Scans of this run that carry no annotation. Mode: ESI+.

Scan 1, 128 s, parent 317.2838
  pic 56.904 intensité 95
  pic 81.014 intensité 41
  pic 85.990 intensité 51
  pic 111.059 intensité 47
  pic 140.156 intensité 46
  pic 171.020 intensité 45
  pic 177.208 intensité 47
  pic 198.952 intensité 45
  pic 216.122 intensité 36
  pic 299.118 intensité 100

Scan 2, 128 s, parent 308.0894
  pic 56.940 intensité 13
  pic 58.949 intensité 100
  pic 117.053 intensité 7
  pic 122.999 intensité 15
  pic 213.056 intensité 5
  pic 291.148 intensité 4

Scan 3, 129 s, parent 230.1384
  pic 68.974 intensité 16
  pic 100.066 intensité 34
  pic 100.942 intensité 15
  pic 108.054 intensité 20
  pic 109.119 intensité 22
  pic 147.976 intensité 14
  pic 195.008 intensité 15
  pic 202.031 intensité 13
  pic 212.200 intensité 21
  pic 230.142 intensité 100

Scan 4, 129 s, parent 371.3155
  pic 72.995 intensité 90
  pic 91.078 intensité 83
  pic 111.046 intensité 37
  pic 128.976 intensité 57
  pic 130.011 intensité 24
  pic 149.012 intensité 33
  pic 284.962 intensité 47
  pic 286.999 intensité 100
  pic 354.952 intensité 62
  pic 356.994 intensité 35

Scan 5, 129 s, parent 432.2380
  pic 56.916 intensité 30
  pic 71.021 intensité 38
  pic 85.058 intensité 36
  pic 99.087 intensité 100
  pic 119.024 intensité 42
  pic 148.946 intensité 41
  pic 211.002 intensité 22
  pic 277.081 intensité 10
  pic 362.772 intensité 13
  pic 414.993 intensité 14

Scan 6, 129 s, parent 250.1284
  pic 57.048 intensité 22
  pic 59.023 intensité 22
  pic 81.115 intensité 54
  pic 90.960 intensité 25
  pic 101.037 intensité 100
  pic 162.022 intensité 31
  pic 194.085 intensité 37
  pic 203.895 intensité 24
  pic 221.960 intensité 26
  pic 232.219 intensité 45

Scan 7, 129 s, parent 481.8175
  pic 181.176 intensité 50
  pic 185.992 intensité 46
  pic 226.006 intensité 57
  pic 310.751 intensité 49
  pic 312.999 intensité 51
  pic 408.948 intensité 100
  pic 411.405 intensité 69
  pic 424.855 intensité 63
  pic 426.502 intensité 51
  pic 431.150 intensité 46

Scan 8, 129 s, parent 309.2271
  pic 56.930 intensité 9
  pic 69.041 intensité 4
  pic 72.943 intensité 18
  pic 83.115 intensité 4
  pic 91.101 intensité 27
  pic 221.097 intensité 86
  pic 225.054 intensité 44
  pic 227.023 intensité 7
  pic 238.165 intensité 7
  pic 238.957 intensité 100

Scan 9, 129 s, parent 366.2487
  pic 56.953 intensité 85
  pic 58.978 intensité 43
  pic 80.923 intensité 22
  pic 88.023 intensité 30
  pic 101.095 intensité 100
  pic 115.040 intensité 27
  pic 203.144 intensité 22
  pic 302.207 intensité 23
  pic 303.036 intensité 20
  pic 347.903 intensité 27

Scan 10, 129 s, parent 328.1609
  pic 99.068 intensité 100
  pic 175.030 intensité 8
  pic 177.053 intensité 6
  pic 222.023 intensité 7
  pic 239.082 intensité 6
  pic 240.039 intensité 11

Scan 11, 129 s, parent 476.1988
  pic 148.991 intensité 70
  pic 223.052 intensité 94
  pic 224.966 intensité 62
  pic 226.001 intensité 75
  pic 227.024 intensité 74
  pic 239.984 intensité 72
  pic 242.152 intensité 60
  pic 297.920 intensité 79
  pic 302.091 intensité 100
  pic 372.052 intensité 98

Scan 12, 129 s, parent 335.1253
  pic 56.898 intensité 68
  pic 71.005 intensité 93
  pic 88.954 intensité 100
  pic 100.991 intensité 38
  pic 131.120 intensité 47
  pic 149.956 intensité 42
  pic 151.019 intensité 83
  pic 255.885 intensité 46
  pic 313.075 intensité 39
  pic 318.251 intensité 66

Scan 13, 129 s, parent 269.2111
  pic 54.940 intensité 26
  pic 56.987 intensité 9
  pic 69.016 intensité 6
  pic 83.107 intensité 5
  pic 97.123 intensité 4
  pic 99.073 intensité 100

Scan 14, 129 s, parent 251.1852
  pic 57.026 intensité 39
  pic 58.970 intensité 100
  pic 59.971 intensité 20
  pic 101.138 intensité 26
  pic 149.083 intensité 21
  pic 150.133 intensité 15
  pic 151.985 intensité 20
  pic 195.989 intensité 44
  pic 234.104 intensité 31
  pic 235.149 intensité 71

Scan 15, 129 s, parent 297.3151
  pic 56.959 intensité 26
  pic 68.975 intensité 21
  pic 73.061 intensité 30
  pic 81.065 intensité 15
  pic 85.084 intensité 14
  pic 97.012 intensité 18
  pic 225.092 intensité 32
  pic 227.042 intensité 100
  pic 228.906 intensité 19
  pic 281.136 intensité 15

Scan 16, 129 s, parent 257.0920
  pic 54.905 intensité 36
  pic 57.052 intensité 100
  pic 70.976 intensité 28
  pic 95.084 intensité 28
  pic 108.111 intensité 99
  pic 109.137 intensité 28
  pic 122.110 intensité 24
  pic 135.964 intensité 66
  pic 142.140 intensité 38
  pic 239.108 intensité 25

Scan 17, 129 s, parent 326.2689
  pic 56.949 intensité 19
  pic 59.027 intensité 100
  pic 71.078 intensité 29
  pic 85.077 intensité 13
  pic 88.104 intensité 12
  pic 121.093 intensité 16
  pic 164.821 intensité 11
  pic 165.124 intensité 11
  pic 175.083 intensité 11
  pic 183.167 intensité 37

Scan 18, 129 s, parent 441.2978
  pic 99.035 intensité 100
  pic 352.114 intensité 39

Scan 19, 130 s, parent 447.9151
  pic 72.979 intensité 30
  pic 98.870 intensité 100
  pic 148.959 intensité 14
  pic 208.852 intensité 61
  pic 210.895 intensité 24
  pic 225.032 intensité 22
  pic 320.914 intensité 29
  pic 361.073 intensité 18
  pic 362.005 intensité 62
  pic 413.249 intensité 24

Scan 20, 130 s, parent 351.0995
  pic 99.072 intensité 16
  pic 101.066 intensité 100
  pic 123.103 intensité 18
  pic 143.010 intensité 23
  pic 171.012 intensité 20
  pic 193.138 intensité 20
  pic 228.149 intensité 43
  pic 230.977 intensité 22
  pic 240.837 intensité 21
  pic 332.972 intensité 19

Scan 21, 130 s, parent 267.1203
  pic 57.056 intensité 100
  pic 80.997 intensité 41
  pic 85.009 intensité 40
  pic 94.982 intensité 68
  pic 97.069 intensité 41
  pic 99.003 intensité 56
  pic 109.053 intensité 39
  pic 123.152 intensité 36
  pic 151.125 intensité 45
  pic 249.130 intensité 79

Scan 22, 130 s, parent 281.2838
  pic 56.926 intensité 39
  pic 68.949 intensité 23
  pic 73.055 intensité 20
  pic 83.011 intensité 24
  pic 91.079 intensité 84
  pic 95.105 intensité 22
  pic 123.096 intensité 29
  pic 150.048 intensité 28
  pic 151.012 intensité 45
  pic 266.969 intensité 100

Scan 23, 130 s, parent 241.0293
  pic 57.020 intensité 70
  pic 83.078 intensité 48
  pic 88.043 intensité 50
  pic 95.039 intensité 41
  pic 125.986 intensité 63
  pic 158.033 intensité 100
  pic 159.935 intensité 35
  pic 169.037 intensité 55
  pic 199.995 intensité 37
  pic 216.157 intensité 40

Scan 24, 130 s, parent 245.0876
  pic 83.077 intensité 51
  pic 84.075 intensité 36
  pic 99.072 intensité 52
  pic 144.935 intensité 30
  pic 160.961 intensité 77
  pic 162.912 intensité 100
  pic 203.900 intensité 81
  pic 216.966 intensité 41
  pic 221.993 intensité 62
  pic 227.139 intensité 47

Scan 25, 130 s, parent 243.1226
  pic 55.033 intensité 100
  pic 56.943 intensité 54
  pic 68.931 intensité 32
  pic 95.118 intensité 40
  pic 109.093 intensité 69
  pic 113.024 intensité 94
  pic 158.958 intensité 47
  pic 202.003 intensité 54
  pic 215.011 intensité 35
  pic 225.013 intensité 72

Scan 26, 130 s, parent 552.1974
  pic 221.061 intensité 77
  pic 223.085 intensité 49
  pic 225.049 intensité 40
  pic 239.091 intensité 100
  pic 240.037 intensité 40
  pic 240.993 intensité 56
  pic 295.076 intensité 31
  pic 297.049 intensité 34
  pic 301.039 intensité 34
  pic 371.067 intensité 49

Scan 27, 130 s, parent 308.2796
  pic 56.924 intensité 8
  pic 58.965 intensité 100
  pic 117.041 intensité 6
  pic 123.053 intensité 13

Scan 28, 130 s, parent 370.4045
  pic 56.905 intensité 12
  pic 149.003 intensité 85
  pic 149.926 intensité 55
  pic 167.060 intensité 60
  pic 168.093 intensité 46
  pic 281.948 intensité 15
  pic 298.929 intensité 16
  pic 299.283 intensité 22
  pic 300.090 intensité 100
  pic 328.118 intensité 35

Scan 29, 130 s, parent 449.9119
  pic 98.902 intensité 100
  pic 207.147 intensité 14
  pic 209.008 intensité 43
  pic 284.706 intensité 18
  pic 320.863 intensité 49
  pic 322.870 intensité 27
  pic 335.742 intensité 14
  pic 355.099 intensité 18
  pic 403.835 intensité 19
  pic 415.190 intensité 23

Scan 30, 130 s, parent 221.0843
  pic 72.967 intensité 12
  pic 75.028 intensité 5
  pic 91.048 intensité 11
  pic 92.978 intensité 7
  pic 120.982 intensité 5
  pic 148.944 intensité 100
  pic 177.122 intensité 6
  pic 208.928 intensité 9

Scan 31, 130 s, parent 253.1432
  pic 56.924 intensité 69
  pic 68.976 intensité 20
  pic 81.046 intensité 25
  pic 99.060 intensité 83
  pic 122.976 intensité 22
  pic 141.017 intensité 54
  pic 151.032 intensité 19
  pic 179.096 intensité 42
  pic 197.081 intensité 100
  pic 228.993 intensité 45

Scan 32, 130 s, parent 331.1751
  pic 56.945 intensité 9
  pic 91.024 intensité 16
  pic 91.927 intensité 10
  pic 98.965 intensité 100
  pic 107.966 intensité 58
  pic 177.059 intensité 9
  pic 228.835 intensité 16
  pic 229.161 intensité 10
  pic 270.788 intensité 16
  pic 271.141 intensité 15

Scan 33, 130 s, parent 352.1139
  pic 99.011 intensité 100
  pic 101.011 intensité 10
  pic 189.041 intensité 5

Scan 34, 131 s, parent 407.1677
  pic 96.961 intensité 67
  pic 135.089 intensité 59
  pic 143.129 intensité 66
  pic 209.187 intensité 94
  pic 223.910 intensité 62
  pic 225.968 intensité 75
  pic 338.898 intensité 85
  pic 339.289 intensité 100
  pic 371.417 intensité 69
  pic 388.946 intensité 59

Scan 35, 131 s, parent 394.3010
  pic 57.021 intensité 45
  pic 72.064 intensité 47
  pic 120.043 intensité 61
  pic 146.823 intensité 50
  pic 149.991 intensité 53
  pic 150.980 intensité 100
  pic 211.974 intensité 55
  pic 235.989 intensité 72
  pic 282.102 intensité 72
  pic 335.321 intensité 49

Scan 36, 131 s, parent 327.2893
  pic 57.038 intensité 9
  pic 95.052 intensité 10
  pic 99.097 intensité 100
  pic 153.063 intensité 17
  pic 175.035 intensité 16
  pic 215.131 intensité 7
  pic 229.182 intensité 8
  pic 233.012 intensité 28
  pic 250.999 intensité 12
  pic 309.120 intensité 7

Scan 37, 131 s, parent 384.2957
  pic 56.894 intensité 28
  pic 58.989 intensité 100
  pic 83.069 intensité 15
  pic 84.996 intensité 27
  pic 111.102 intensité 14
  pic 117.083 intensité 46
  pic 174.956 intensité 35
  pic 262.888 intensité 14
  pic 313.870 intensité 14
  pic 328.082 intensité 24

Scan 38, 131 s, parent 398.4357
  pic 57.002 intensité 48
  pic 59.008 intensité 100
  pic 69.963 intensité 70
  pic 85.116 intensité 88
  pic 101.005 intensité 48
  pic 202.194 intensité 88
  pic 204.922 intensité 77
  pic 229.283 intensité 55
  pic 363.253 intensité 66
  pic 370.845 intensité 45

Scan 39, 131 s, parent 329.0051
  pic 90.883 intensité 100
  pic 97.107 intensité 10
  pic 98.942 intensité 77
  pic 148.995 intensité 86
  pic 222.937 intensité 19
  pic 227.285 intensité 15
  pic 239.993 intensité 11
  pic 267.072 intensité 14
  pic 277.252 intensité 16
  pic 295.208 intensité 14

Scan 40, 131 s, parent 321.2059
  pic 95.113 intensité 19
  pic 98.878 intensité 100
  pic 109.050 intensité 12
  pic 110.965 intensité 11
  pic 120.979 intensité 45
  pic 149.019 intensité 19
  pic 163.100 intensité 10
  pic 205.152 intensité 10
  pic 219.166 intensité 10
  pic 257.089 intensité 20

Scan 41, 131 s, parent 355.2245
  pic 73.026 intensité 68
  pic 91.041 intensité 67
  pic 268.991 intensité 15
  pic 284.980 intensité 100

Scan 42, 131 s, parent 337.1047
  pic 87.032 intensité 85
  pic 95.133 intensité 46
  pic 128.108 intensité 30
  pic 129.110 intensité 32
  pic 132.873 intensité 37
  pic 160.852 intensité 27
  pic 232.868 intensité 46
  pic 277.172 intensité 32
  pic 308.893 intensité 100
  pic 319.076 intensité 28

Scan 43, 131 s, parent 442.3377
  pic 58.957 intensité 37
  pic 86.930 intensité 10
  pic 99.096 intensité 100
  pic 99.968 intensité 50
  pic 115.058 intensité 13
  pic 203.079 intensité 11
  pic 353.054 intensité 36
  pic 371.211 intensité 25
  pic 389.196 intensité 12
  pic 395.979 intensité 12

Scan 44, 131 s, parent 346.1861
  pic 86.941 intensité 37
  pic 99.046 intensité 100
  pic 108.002 intensité 60
  pic 114.996 intensité 19
  pic 184.986 intensité 26
  pic 223.023 intensité 36
  pic 257.069 intensité 39
  pic 293.195 intensité 19
  pic 317.920 intensité 54
  pic 318.282 intensité 18

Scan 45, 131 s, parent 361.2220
  pic 99.023 intensité 35
  pic 114.931 intensité 19
  pic 128.994 intensité 100
  pic 142.151 intensité 27
  pic 143.044 intensité 25
  pic 163.014 intensité 54
  pic 163.945 intensité 42
  pic 184.946 intensité 25
  pic 191.105 intensité 23
  pic 343.305 intensité 18

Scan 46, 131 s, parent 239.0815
  pic 57.037 intensité 25
  pic 72.957 intensité 26
  pic 89.013 intensité 37
  pic 91.044 intensité 62
  pic 95.105 intensité 20
  pic 105.058 intensité 30
  pic 109.015 intensité 18
  pic 118.972 intensité 14
  pic 133.162 intensité 13
  pic 221.141 intensité 100

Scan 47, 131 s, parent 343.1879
  pic 72.972 intensité 42
  pic 91.004 intensité 49
  pic 105.008 intensité 43
  pic 124.990 intensité 13
  pic 142.948 intensité 16
  pic 162.992 intensité 100
  pic 219.859 intensité 13
  pic 220.197 intensité 18
  pic 325.124 intensité 16
  pic 327.125 intensité 15

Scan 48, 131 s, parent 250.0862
  pic 57.020 intensité 48
  pic 81.109 intensité 59
  pic 90.978 intensité 52
  pic 101.047 intensité 100
  pic 161.983 intensité 28
  pic 176.040 intensité 31
  pic 194.021 intensité 42
  pic 222.081 intensité 40
  pic 231.836 intensité 35
  pic 232.198 intensité 69

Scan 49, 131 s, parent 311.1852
  pic 56.903 intensité 11
  pic 69.004 intensité 5
  pic 73.024 intensité 22
  pic 90.978 intensité 14
  pic 97.017 intensité 5
  pic 221.073 intensité 68
  pic 224.996 intensité 48
  pic 227.009 intensité 9
  pic 239.031 intensité 100

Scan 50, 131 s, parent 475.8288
  pic 148.946 intensité 44
  pic 166.982 intensité 28
  pic 221.170 intensité 71
  pic 224.983 intensité 66
  pic 226.923 intensité 11
  pic 239.030 intensité 100
  pic 295.150 intensité 68
  pic 299.062 intensité 70
  pic 355.012 intensité 13
  pic 369.200 intensité 71

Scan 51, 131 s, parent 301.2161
  pic 54.895 intensité 25
  pic 99.037 intensité 39
  pic 113.131 intensité 27
  pic 173.141 intensité 24
  pic 215.159 intensité 33
  pic 216.068 intensité 36
  pic 241.964 intensité 100
  pic 255.027 intensité 45
  pic 259.942 intensité 39
  pic 283.145 intensité 25

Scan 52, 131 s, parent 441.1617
  pic 99.096 intensité 100
  pic 352.178 intensité 35

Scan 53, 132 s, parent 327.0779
  pic 91.079 intensité 10
  pic 99.010 intensité 36
  pic 153.006 intensité 11
  pic 174.954 intensité 8
  pic 221.074 intensité 72
  pic 224.947 intensité 39
  pic 234.127 intensité 12
  pic 239.031 intensité 100
  pic 252.000 intensité 11
  pic 264.020 intensité 9

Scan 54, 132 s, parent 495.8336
  pic 64.882 intensité 46
  pic 90.940 intensité 90
  pic 279.265 intensité 55
  pic 348.822 intensité 39
  pic 360.969 intensité 100
  pic 428.766 intensité 96
  pic 433.278 intensité 43
  pic 478.658 intensité 82
  pic 478.997 intensité 82
  pic 482.444 intensité 45

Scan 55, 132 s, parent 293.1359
  pic 56.896 intensité 13
  pic 58.947 intensité 13
  pic 68.991 intensité 6
  pic 101.047 intensité 100
  pic 109.127 intensité 6
  pic 112.878 intensité 6
  pic 123.097 intensité 13
  pic 148.912 intensité 12
  pic 167.018 intensité 8
  pic 275.239 intensité 7

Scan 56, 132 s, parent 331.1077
  pic 54.973 intensité 9
  pic 98.983 intensité 100
  pic 108.124 intensité 22
  pic 176.912 intensité 6
  pic 215.057 intensité 7
  pic 228.896 intensité 12
  pic 238.025 intensité 6
  pic 270.777 intensité 8
  pic 271.134 intensité 6
  pic 313.351 intensité 6

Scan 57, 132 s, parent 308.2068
  pic 56.945 intensité 59
  pic 59.055 intensité 67
  pic 73.061 intensité 23
  pic 90.955 intensité 17
  pic 96.961 intensité 15
  pic 101.080 intensité 100
  pic 115.010 intensité 30
  pic 117.100 intensité 21
  pic 120.954 intensité 16
  pic 128.969 intensité 18

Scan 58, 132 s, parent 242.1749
  pic 56.998 intensité 31
  pic 86.096 intensité 71
  pic 88.083 intensité 31
  pic 126.165 intensité 54
  pic 157.927 intensité 100
  pic 160.019 intensité 31
  pic 175.974 intensité 35
  pic 200.120 intensité 38
  pic 213.957 intensité 43
  pic 216.124 intensité 49

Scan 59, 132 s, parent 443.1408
  pic 56.942 intensité 6
  pic 121.030 intensité 5
  pic 139.090 intensité 15
  pic 185.063 intensité 28
  pic 203.094 intensité 100

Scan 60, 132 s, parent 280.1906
  pic 56.941 intensité 15
  pic 58.007 intensité 6
  pic 59.900 intensité 4
  pic 101.116 intensité 5
  pic 149.027 intensité 100
  pic 150.020 intensité 92
  pic 207.031 intensité 9

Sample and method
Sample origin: Homo sapiens
Instrument: Orbitrap Eclipse
Material: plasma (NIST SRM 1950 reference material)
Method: MS/MS in quadrupole linear ion trap
Study: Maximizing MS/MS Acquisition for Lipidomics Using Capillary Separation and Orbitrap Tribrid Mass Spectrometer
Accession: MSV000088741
